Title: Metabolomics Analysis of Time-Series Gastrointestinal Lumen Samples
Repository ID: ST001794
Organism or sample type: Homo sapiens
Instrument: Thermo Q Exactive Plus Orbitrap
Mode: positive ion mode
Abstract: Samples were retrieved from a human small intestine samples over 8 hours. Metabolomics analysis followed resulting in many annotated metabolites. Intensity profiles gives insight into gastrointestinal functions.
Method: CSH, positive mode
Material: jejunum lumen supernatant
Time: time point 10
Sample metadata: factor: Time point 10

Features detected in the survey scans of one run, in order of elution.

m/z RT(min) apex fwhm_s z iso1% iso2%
135.102 5.39 7.1e5 23 - - -
430.915 5.39 4.4e5 10 - - -
318.242 5.39 1.6e5 9 - - -
214.035 5.40 6.2e5 3 - - -
188.055 5.40 2.8e5 25 - - -
540.892 5.41 2.0e5 9 - - -
294.940 5.41 1.8e5 11 - - -
661.483 5.41 1.6e5 4 1 35 -
362.928 5.42 4.0e5 11 - - -
554.517 5.42 1.9e5 2 - - -
214.068 5.42 1.8e5 8 - - -
488.875 5.42 1.4e5 9 - - -
214.081 5.42 1.1e6 24 - - -
214.030 5.42 5.4e5 5 - - -
216.924 5.42 3.6e5 11 - - -
742.577 5.42 3.0e5 3 1 46 -
225.210 5.42 1.7e5 9 - - -
536.506 5.42 1.4e5 1 - - -
605.553 5.43 1.1e6 4 1 45 12
214.106 5.43 4.4e5 29 - - -
865.583 5.43 4.2e5 4 - - -
656.528 5.43 3.6e5 3 1 49 -
883.614 5.43 3.6e5 3 - - -
198.177 5.43 2.9e5 14 - - -
887.566 5.43 2.3e5 3 1 26 -
813.614 5.43 2.1e5 5 - - -
489.432 5.43 2.0e5 4 - - -
719.603 5.43 1.6e5 4 - - -
424.898 5.43 1.5e5 9 - - -
282.280 5.44 3.9e5 15 - - -
279.233 5.44 3.9e5 4 1 27 -
420.887 5.44 2.0e5 10 - - -
241.174 5.45 2.5e5 15 - - -
882.611 5.45 7.1e5 4 - - -
288.923 5.45 4.6e5 11 - - -
731.610 5.45 4.5e5 3 1 42 -
672.559 5.45 3.4e5 4 1 35 -
783.576 5.45 2.9e5 4 - - -
720.557 5.45 2.7e5 3 1 44 -
715.601 5.45 2.7e5 3 1 52 -
